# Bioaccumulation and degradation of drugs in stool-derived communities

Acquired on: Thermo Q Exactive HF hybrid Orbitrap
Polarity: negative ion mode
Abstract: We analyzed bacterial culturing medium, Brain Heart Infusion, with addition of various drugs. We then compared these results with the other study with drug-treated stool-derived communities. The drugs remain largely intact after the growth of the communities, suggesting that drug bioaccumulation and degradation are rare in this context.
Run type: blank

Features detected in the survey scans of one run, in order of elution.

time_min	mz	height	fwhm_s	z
2.29	276.1015	4.9e5	2	1
2.29	187.9414	3.5e5	4	-
2.29	208.9343	3.2e5	6	-
2.30	130.0866	1.3e6	5	-
2.32	112.9848	9.3e6	5	-
2.32	91.0028	3.9e6	3	-
2.32	128.0345	1.9e6	3	-
2.32	89.0235	2.9e5	12	-
2.35	160.8415	8.3e6	2	-
2.35	187.8606	2.6e6	5	-
2.35	164.8356	2.5e6	5	-
2.35	128.0345	1.9e6	2	-
2.35	189.8576	1.6e6	5	1
2.35	170.8703	9.4e5	7	-
2.35	172.8673	5.6e5	7	-
2.35	126.8802	5.6e5	7	-
2.35	128.8773	3.3e5	7	-
2.36	146.9379	2.1e6	4	-
2.36	180.8992	1.0e6	10	-
2.36	182.8962	3.3e5	9	-
2.37	136.9091	5.4e5	9	-
2.37	91.0028	3.5e6	2	-
2.38	112.9848	9.3e6	3	-
2.39	376.8126	3.1e5	6	1
2.41	146.9379	2.9e6	3	1
2.41	386.8415	1.3e6	7	1
2.41	68.9949	8.7e5	2	-
2.41	340.8358	6.0e5	6	-
2.41	102.9479	5.2e5	10	-
2.41	188.9327	3.0e5	10	-
2.41	408.8233	2.8e5	9	1
2.41	272.8830	2.8e5	11	-
2.41	190.9280	4.5e6	11	1
2.41	117.0185	3.6e5	18	1
2.42	336.8590	3.2e5	7	1
2.43	302.0244	2.0e6	2	1
2.43	291.9958	4.2e5	2	-
2.44	61.9874	2.1e6	9	-
2.44	116.9277	9.5e5	2	-
2.44	134.8644	6.9e5	11	-
2.44	119.0342	6.7e5	3	-
2.44	156.0934	3.4e5	2	-
2.45	132.8671	9.2e5	11	-
2.46	335.8913	1.0e6	10	1
2.46	339.8383	2.7e5	3	-
2.46	232.9318	9.6e5	5	1
2.46	325.8623	2.8e5	5	-
2.47	231.9316	9.4e6	5	-
2.47	187.9414	1.8e6	5	1
2.47	119.0341	5.9e5	3	1
2.47	229.9371	4.9e5	5	1
2.47	315.8334	3.0e5	3	1
2.47	233.9298	2.9e5	5	-
2.47	285.9087	2.8e5	8	-
2.48	115.9199	2.0e6	2	-
2.48	144.9227	1.3e6	2	-
2.48	177.9026	4.5e5	5	1
2.48	100.9328	2.5e6	3	-
2.48	194.9055	2.1e6	5	-
2.48	213.8795	4.6e5	3	-
2.48	195.9054	3.5e5	5	1
2.48	223.9084	3.1e5	7	-
2.50	98.9711	3.8e5	7	-
2.50	273.8913	1.1e6	5	-
2.51	116.9277	6.1e6	8	-
2.51	258.9160	7.3e5	9	1
2.51	117.9278	7.1e5	31	1
2.51	270.0524	3.7e5	2	-
2.51	128.9588	2.8e5	10	-
2.52	112.9848	1.3e7	11	1
2.52	172.9574	7.8e5	8	-
2.52	326.9035	7.4e5	6	1
2.52	218.9633	3.5e5	8	-
2.52	114.9333	3.1e5	25	-
2.54	100.9328	7.6e6	6	-
2.54	115.9199	7.3e6	7	-
2.54	144.9227	4.9e6	5	1
2.54	101.9329	8.6e5	7	1
2.54	132.9227	5.1e5	7	-
2.54	145.9229	5.0e5	6	-
2.54	118.9234	4.8e5	14	-
2.54	184.9155	4.4e5	8	-
2.54	113.9254	4.3e5	6	-
2.54	98.9383	4.2e5	6	-
2.55	116.9200	7.9e5	3	1
2.55	394.8908	7.5e5	4	1
2.55	248.9605	3.0e6	4	1
2.55	316.9480	2.5e6	3	1
2.55	180.9725	1.8e6	4	1
2.55	384.9356	1.6e6	3	1
2.55	452.9232	1.2e6	3	1
2.55	520.9105	7.6e5	3	1
2.55	588.8982	5.4e5	3	1
2.56	91.0028	4.2e6	19	-
2.56	128.0345	3.3e6	13	-
2.56	129.9750	4.9e5	10	-
2.56	89.0235	3.4e5	13	-
2.58	116.9203	6.6e5	3	-
2.58	173.9257	1.2e6	15	-
2.58	99.9249	6.0e5	10	1
2.59	97.0110	3.0e5	2	-
2.60	129.9356	4.2e5	15	-
2.60	128.0346	2.1e6	2	-
2.60	134.8939	7.0e5	9	-
2.61	173.0087	3.6e5	2	-
2.62	130.0866	8.5e5	2	-
2.62	146.9379	7.8e5	8	1
2.62	116.0709	3.5e5	4	-
2.62	192.9284	3.0e5	12	-
2.64	116.9277	4.5e6	2	-
2.65	61.9874	1.0e6	4	-
2.66	112.9848	1.0e7	5	-
2.66	231.9316	7.6e6	2	-
2.66	116.9277	5.4e6	1	-
2.66	128.0345	2.1e6	3	-
2.66	236.9894	1.5e6	2	1
2.66	187.9414	1.5e6	2	-
2.66	232.9313	7.7e5	2	1
2.66	173.9812	5.1e5	2	-
2.66	229.9371	3.8e5	2	-
2.66	285.0511	3.5e5	2	-
2.66	277.9928	3.0e5	1	-
2.66	304.9771	2.9e5	2	-
2.67	130.0866	1.2e6	3	-
2.67	116.0709	4.4e5	3	-
2.67	273.8913	4.1e5	6	1
2.70	130.0866	1.1e6	2	-
2.70	118.0501	4.7e5	31	-
2.71	130.0866	1.3e6	3	-
2.71	116.0709	5.0e5	2	-
2.72	112.9848	8.9e6	2	-
2.72	91.0028	3.7e6	2	-
2.72	100.9328	2.2e6	2	-
2.73	128.0345	2.0e6	3	-
2.74	116.0709	4.9e5	1	-
2.74	61.9874	9.0e5	6	-
2.74	129.9750	3.8e5	6	-
2.75	112.9848	9.1e6	1	-
2.75	100.9328	2.1e6	2	-
2.75	128.0345	1.9e6	1	-
2.75	144.9228	1.4e6	6	-
2.76	116.0709	5.0e5	2	-
2.78	100.9328	1.9e6	4	-
2.78	61.9874	9.2e5	3	-
2.78	107.0531	1.8e6	2	-
2.79	150.0926	7.0e5	2	-
2.80	237.0975	3.2e6	2	-
2.80	175.0411	1.9e6	2	1
2.80	192.0313	1.6e6	2	1
2.80	130.0866	1.3e6	3	-
2.80	146.9653	1.3e6	19	-
2.80	197.9628	1.1e6	14	-
2.80	189.9762	7.1e5	2	-
2.80	243.0290	6.5e5	2	-
2.80	305.0852	5.5e5	2	-
2.80	206.9787	5.2e5	3	-
2.80	315.0407	5.0e5	2	-
2.80	246.9718	3.1e5	2	-
2.80	165.0122	3.0e5	2	-
2.80	107.0533	1.3e7	2	1
2.80	231.9316	5.4e6	3	-
2.80	116.9277	4.0e6	13	-
2.80	187.9414	1.1e6	3	-
2.80	247.9822	8.0e5	2	-
2.80	116.0709	6.0e5	5	-
2.80	232.9312	5.1e5	3	1
2.80	106.0470	4.6e5	2	-
2.81	91.0028	4.1e6	5	-
2.81	191.0193	1.5e6	3	1
2.81	279.1083	1.0e6	2	1
2.81	146.0452	5.7e5	3	-
2.81	301.0902	3.3e5	2	-
2.81	311.0458	3.0e5	2	-
2.81	229.9371	2.8e5	3	-
2.82	149.0640	1.5e7	2	1
2.82	128.0346	1.9e6	5	-
2.82	321.1188	9.1e5	2	-
2.82	138.9841	7.8e5	2	-
2.82	248.9898	6.9e5	2	1
2.82	148.0578	6.7e5	2	-
2.82	234.0422	6.2e5	2	-
2.82	105.0740	4.9e5	2	-
2.82	343.1008	4.6e5	2	-
2.82	299.9192	4.4e5	13	1
2.82	269.0237	2.8e5	2	-
2.83	217.0519	7.6e5	2	1
2.83	239.0340	4.4e5	3	-
2.83	171.0460	3.5e5	2	-
2.83	112.9848	8.5e6	5	-
2.85	128.0345	1.7e6	2	-
2.85	100.9328	1.6e6	2	-
2.86	112.9847	8.7e6	2	-
2.86	115.9199	1.6e6	4	-
2.86	144.9228	1.1e6	3	-
2.86	129.9750	3.0e5	6	-
2.87	248.9605	4.6e5	5	1
2.87	180.9725	3.8e5	6	-
2.87	258.9160	3.3e5	6	-
2.87	61.9874	9.1e5	1	-
2.87	96.9687	7.0e5	4	-
